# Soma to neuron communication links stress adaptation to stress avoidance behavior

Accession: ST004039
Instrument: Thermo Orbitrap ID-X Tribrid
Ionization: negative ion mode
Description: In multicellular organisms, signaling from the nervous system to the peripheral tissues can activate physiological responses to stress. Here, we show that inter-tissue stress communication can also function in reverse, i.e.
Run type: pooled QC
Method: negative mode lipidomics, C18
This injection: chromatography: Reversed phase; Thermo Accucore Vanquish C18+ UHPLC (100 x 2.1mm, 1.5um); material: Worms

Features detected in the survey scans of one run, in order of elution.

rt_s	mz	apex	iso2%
1163	435.2596	4.3e4	-
1165	980.7670	1.7e5	-
1165	931.7594	1.3e5	-
1165	1016.8030	4.3e4	-
1166	868.6787	1.0e5	-
1166	383.2799	7.2e4	-
1166	767.4935	4.6e4	-
1168	794.6192	1.4e5	-
1168	260.1218	6.7e4	-
1168	343.2486	5.2e4	-
1168	391.3147	4.5e4	-
1169	836.4537	1.5e5	-
1169	978.7884	1.3e5	-
1169	1497.9798	8.4e4	-
1169	713.6408	7.2e4	-
1169	1019.7861	6.3e4	-
1171	475.2908	4.7e4	-
1171	254.2204	4.5e4	-
1172	787.6774	2.3e5	-
1172	725.6410	2.1e5	-
1172	842.6629	2.1e5	-
1172	973.7702	7.6e4	-
1172	281.1393	6.7e4	-
1172	332.1431	4.9e4	-
1172	413.3269	4.7e4	-
1172	917.7435	4.6e4	-
1172	491.2858	4.5e4	-
1174	313.0784	3.9e5	-
1174	297.1707	5.3e4	-
1175	980.8035	1.9e5	-
1175	945.7750	1.2e5	-
1175	761.4934	1.2e5	-
1175	345.2279	7.1e4	-
1177	954.7880	1.5e5	-
1177	957.7735	7.0e4	-
1177	710.6300	5.4e4	-
1178	992.8034	2.1e5	-
1178	774.5014	1.7e5	-
1178	723.6139	1.7e5	-
1178	956.7653	5.6e4	-
1180	1022.8123	1.6e5	-
1181	968.7668	2.0e5	-
1181	346.2595	1.3e5	-
1181	583.5123	1.2e5	-
1181	283.2560	7.3e4	-
1181	967.7590	5.5e4	-
1181	457.2803	5.1e4	-
1183	856.6788	4.0e5	14
1183	798.7183	2.5e5	-
1183	417.3218	1.6e5	-
1183	905.7443	4.6e4	-
1184	493.4985	2.2e5	-
1184	987.7850	7.2e4	-
1186	313.0783	4.1e5	-
1186	1020.7985	1.9e5	-
1186	933.7750	1.4e5	-
1186	463.3277	1.3e5	-
1186	943.7593	1.2e5	-
1186	1044.7979	1.1e5	-
1186	257.2397	8.6e4	-
1186	399.1656	5.9e4	-
1186	383.2072	5.8e4	-
1186	341.2694	5.7e4	-
1186	339.1446	5.7e4	-
1186	425.3269	5.6e4	-
1186	299.2589	5.6e4	-
1186	273.1706	5.2e4	-
1187	1046.6881	3.1e5	-
1187	737.6298	1.3e5	-
1187	389.2911	9.7e4	-
1187	975.7855	8.3e4	-
1187	341.9655	8.1e4	-
1187	327.2175	7.4e4	-
1187	1090.8017	6.6e4	-
1187	270.2518	5.5e4	-
1187	299.2226	5.1e4	-
1187	339.3265	5.0e4	-
1187	429.3037	4.8e4	-
1187	694.6700	4.7e4	-
1187	418.3251	4.6e4	-
1187	274.1012	4.3e4	-
1189	766.6922	2.2e5	-
1189	311.2954	1.1e5	-
1189	259.0821	9.1e4	-
1189	325.3110	6.1e4	-
1189	355.2850	5.3e4	-
1189	443.1918	4.6e4	-
1189	371.2435	4.5e4	-
1189	403.1605	4.4e4	-
1191	994.8182	1.9e5	25
1191	870.6945	1.1e5	-
1191	919.7597	6.9e4	-
1191	473.2745	5.0e4	-
1191	353.1602	4.4e4	-
1192	980.8034	1.7e5	-
1192	762.5005	4.5e4	-
1192	989.8004	4.4e4	-
1194	299.2015	7.3e4	-
1195	959.7903	1.5e5	-
1195	1007.8220	7.4e4	-
1195	932.7626	6.7e4	-
1195	1036.8278	4.6e4	-
1197	996.7981	3.7e5	22
1197	313.0783	3.6e5	-
1197	798.7184	3.1e5	-
1197	297.0470	1.3e5	-
1198	277.1807	1.3e5	-
1198	782.7237	1.1e5	-
1198	971.7889	6.6e4	-
1198	970.7809	6.4e4	-
1198	623.5730	4.6e4	-
1201	365.2669	1.9e5	-
1201	1008.8343	1.4e5	-
1201	466.3104	1.2e5	-
1201	1034.8143	9.0e4	-
1203	768.7077	2.3e5	-
1203	864.4852	1.3e5	-
1203	982.8179	1.3e5	-
1204	313.0783	3.6e5	-
1204	986.7073	1.5e5	-
1204	947.7903	1.4e5	-
1204	973.8058	1.1e5	-
1204	1017.8061	8.7e4	-
1204	985.8039	4.9e4	-
1204	891.7285	4.5e4	-
1206	1022.8140	3.4e5	35
1206	966.7872	6.9e4	-
1206	257.1756	6.8e4	-
1206	468.2813	6.0e4	-
1206	463.3455	4.9e4	-
1206	657.5312	4.5e4	-
1207	521.5297	9.1e4	-
1207	948.6912	5.1e4	-
1209	996.8338	3.9e5	-
1209	369.2826	1.3e5	-
1209	537.3464	1.1e5	-
1209	783.7269	6.3e4	-
1209	283.2745	4.8e4	-
1209	451.3246	4.6e4	-
1210	992.8035	4.0e5	-
1210	290.9686	1.6e5	-
1210	961.8055	9.5e4	-
1210	391.2882	8.2e4	-
1210	701.5934	6.6e4	-
1210	314.0097	5.2e4	-
1210	972.7933	5.1e4	-
1212	968.8029	7.7e4	-
1212	974.7076	6.3e4	-
1212	258.0229	5.0e4	-
1213	1010.8139	3.6e5	31
1213	385.3140	9.0e4	-
1215	978.4620	4.2e5	-
1215	752.7129	3.5e5	-
1215	854.4561	2.8e5	-
1215	1102.7517	2.8e5	-
1215	1074.7199	2.2e5	-
1215	1018.8194	1.5e5	-
1215	893.7211	7.3e4	-
1215	353.1965	6.5e4	-
1215	988.7233	6.1e4	-
1215	962.7076	4.8e4	-
1215	370.2861	4.6e4	-
1216	980.8033	2.6e5	-
1216	775.6119	1.9e5	24
1216	611.5432	9.5e4	-
1216	1036.8296	7.7e4	-
1216	959.7908	6.4e4	-
1216	987.8212	5.8e4	-
1216	399.3295	5.3e4	-
1216	315.0753	4.5e4	-
1218	905.7437	5.9e4	-
1218	295.2277	5.5e4	-
1220	1006.8191	1.0e5	-
1220	907.7371	9.0e4	-
1220	283.2559	6.0e4	-
1221	982.8182	1.7e5	-
1221	283.2540	6.4e4	-
1223	1008.8346	2.5e5	26
1223	950.7077	7.2e4	-
1224	916.5725	1.6e5	-
1224	975.8216	8.3e4	-
1224	955.7802	6.2e4	-
1224	1020.8333	6.0e4	-
1224	919.7599	5.6e4	62
1225	263.9496	1.2e5	-
1225	892.5163	9.1e4	-
1225	1024.8289	6.2e4	-
1225	283.2748	4.3e4	-
1227	964.7235	5.4e4	-
1227	895.7374	4.9e4	-
1234	1008.8351	1.3e5	-
1234	535.5454	1.1e5	-
1234	938.7076	5.0e4	-
1235	968.5469	4.1e5	-
1235	1006.4932	1.4e5	-
1235	889.5165	1.0e5	-
1237	949.7483	1.2e5	-
1237	952.7235	7.4e4	-
1240	467.3027	5.8e4	-
1242	932.8274	1.3e5	-
1242	983.8113	7.4e4	-
1242	963.7638	5.5e4	-
1243	263.9398	6.3e4	-
1243	920.5474	4.4e4	-
1246	273.9784	4.4e4	-
1247	937.7706	2.2e5	17
1247	951.7639	4.6e4	-
1249	913.7493	4.5e4	-
1251	996.5786	9.9e4	-
1251	937.5366	8.1e4	-
1252	916.8326	7.0e4	-
1252	977.7798	9.3e4	-
1253	927.7644	7.1e4	-
1255	953.7794	4.5e4	27
1256	341.1453	4.5e4	-
1259	901.7487	7.1e4	-
1261	965.8012	2.6e5	25
1262	915.7645	1.0e5	22
1264	941.7799	5.7e4	-
1264	929.7801	1.1e5	31
1266	903.7644	4.5e4	24
1266	955.7955	4.5e4	-
1269	917.7800	5.2e4	18
1272	993.8321	2.6e5	23
1274	943.7953	1.2e5	22
1275	990.6254	2.8e5	15
1275	957.8111	8.4e4	-
1278	931.7956	5.9e4	31
1279	287.9901	1.1e5	-
1280	945.8113	5.5e4	25
1282	289.9924	1.8e5	-
1282	1021.8637	2.1e5	24
1284	971.8269	1.1e5	24
1284	285.9996	3.2e5	-
1284	286.0360	6.2e4	-
1285	293.1755	3.5e5	-
1285	288.9978	3.1e5	-
1285	350.0095	1.6e5	-
1285	305.9867	7.1e4	-
1285	1018.6570	1.5e5	22
1286	289.0304	9.3e4	-
1287	959.8269	4.9e4	34
1291	288.0042	5.3e4	-
1292	290.0288	4.4e4	-
1293	310.2022	2.1e5	-
1293	289.0341	8.4e4	-
1294	301.9733	4.6e4	-
1294	1046.6880	6.1e4	-
1295	288.0025	5.6e4	-
1295	283.2723	5.5e4	-
1295	287.9838	4.6e4	-
1296	353.1963	5.1e4	-
1297	432.9531	8.9e4	-
1297	990.8325	5.1e4	-
1298	311.1862	1.1e5	-
1298	474.9637	5.2e4	-
1299	263.9496	2.1e5	-
1300	283.2540	4.8e4	-
1300	287.9839	4.4e4	-
1302	341.9656	9.8e4	-
1302	507.3538	1.2e5	-
1302	283.2551	4.5e4	-
1303	1223.0454	1.1e5	-
1303	288.0038	4.7e4	-
1303	311.2953	8.8e4	-
1304	1004.8483	4.9e4	25
1305	1222.0421	1.0e5	-
1307	1018.8640	5.0e4	49
1309	265.9466	7.9e4	-
1311	1304.1661	1.1e5	46
1311	1280.1212	4.5e4	59
1312	1307.1380	6.2e4	52
1312	283.2552	5.8e4	-
1314	290.9686	3.1e5	-
1314	1250.0733	1.1e5	42
1316	346.2595	1.8e5	-
1316	299.2589	5.1e4	-
1316	255.2402	4.7e4	-
1318	473.2176	5.2e4	-
1319	391.3146	6.7e4	-
1320	283.2555	6.1e4	-
1320	283.2742	6.0e4	-
1321	372.9714	7.1e4	-
1324	283.2730	6.2e4	-
1327	283.2560	5.9e4	-
1331	299.2014	9.0e4	-
1338	417.3217	1.5e5	-
1342	292.1916	9.9e4	-
1344	283.2546	6.0e4	-
1347	255.2399	4.5e4	-
1349	255.1535	4.6e4	-
1350	265.1478	5.7e4	-
1355	297.9890	5.2e4	-
1355	275.1651	4.5e4	-
1356	391.3055	8.6e4	-
1359	389.2916	8.3e4	-
1359	385.3140	6.7e4	-
1359	283.2744	5.8e4	-
1360	301.2170	7.8e4	-
1361	285.2710	1.2e5	-
1362	283.2543	6.0e4	-
1365	277.1807	1.5e5	-
1367	283.2560	5.3e4	-
1377	283.2561	6.4e4	-
1383	463.3455	7.0e4	-
1386	399.3295	4.8e4	-
1392	311.1684	5.8e4	-
1402	283.2558	4.7e4	-
1404	283.2601	8.5e4	-
1407	283.2545	4.6e4	-
1407	283.2742	4.8e4	-
1408	369.2826	7.9e4	-
1409	325.1841	5.7e4	-
1409	283.2558	4.8e4	-
1413	283.2545	4.6e4	-
1417	283.2602	1.0e5	-
1423	283.2548	4.8e4	-
1431	451.3245	9.8e4	-
1439	613.5591	4.5e4	-
1440	283.2552	5.8e4	-
1451	683.1005	7.4e4	-
1451	283.2741	4.3e4	-
1453	283.2546	5.0e4	-
1455	265.0480	1.6e5	-
1458	283.2602	1.0e5	-
1458	283.2732	4.6e4	-
1465	283.2548	4.9e4	-
1468	255.2364	5.2e4	-
1470	283.2552	4.6e4	-
1475	283.2547	4.3e4	-
1484	419.2386	6.3e4	-
1485	292.0248	7.2e4	-
1491	283.2602	1.0e5	-
1508	337.2358	1.6e5	-
1508	283.2559	4.4e4	-
1526	452.0158	5.4e4	-
1534	387.9555	5.4e4	-
1535	285.0355	1.5e5	-
1540	447.2699	9.8e4	-
1540	365.9557	5.7e4	-
1542	283.2560	4.7e4	-
1548	307.9975	1.1e5	-
1550	366.2702	7.4e4	-
1553	392.9747	5.9e4	-
1556	449.0414	1.3e5	-
1556	365.2669	3.0e5	-
1558	283.2558	4.8e4	-
1562	447.9588	4.4e4	-
1564	474.9777	4.7e4	-
1566	283.2557	4.3e4	-
1570	367.0383	1.8e5	-
1570	362.9813	9.1e4	-
1571	280.9785	8.7e4	-
1579	255.0484	5.3e4	-
1580	369.9969	1.2e5	-
1580	554.0065	1.2e5	-
1580	613.0476	7.8e4	-
1580	531.0445	7.6e4	-
1580	294.9867	4.6e4	-
1581	797.0407	2.2e5	-
1581	373.0101	2.0e5	-
1581	317.9765	1.9e5	-
1581	291.0073	1.8e5	-
1581	481.9822	1.6e5	-
1581	390.0002	1.6e5	-
1581	537.0163	1.4e5	-
1581	399.9792	1.4e5	-
1581	455.0132	1.3e5	-
1581	472.0033	1.3e5	-
1581	299.0060	1.3e5	-
1581	447.2232	1.1e5	-
1581	619.0193	9.3e4	-
1581	463.0120	9.1e4	-
1581	636.0095	8.2e4	-
1581	381.0089	7.9e4	-
1581	444.9842	7.7e4	-
1581	485.0028	7.6e4	-
1581	453.2338	7.5e4	-
1581	701.0223	7.0e4	-
1581	321.0179	6.8e4	-
1581	649.0092	6.5e4	-
1581	400.9767	5.8e4	-
1581	563.9854	5.6e4	-
1581	718.0124	5.6e4	-
1581	521.2604	4.8e4	-
1581	503.2494	4.8e4	-
1581	401.0050	4.7e4	-
1581	377.2177	4.6e4	-
1581	341.1218	4.6e4	-
1581	319.0022	4.5e4	-
1581	459.2597	4.5e4	-
1581	447.2596	4.5e4	-
1581	649.0294	4.5e4	-
1581	473.2750	4.4e4	-
1581	355.9948	4.3e4	-
1582	675.0229	2.7e5	-
1582	757.0258	2.5e5	-
1582	839.0285	1.9e5	-
1582	398.9816	1.8e5	-
1582	480.9846	1.5e5	-
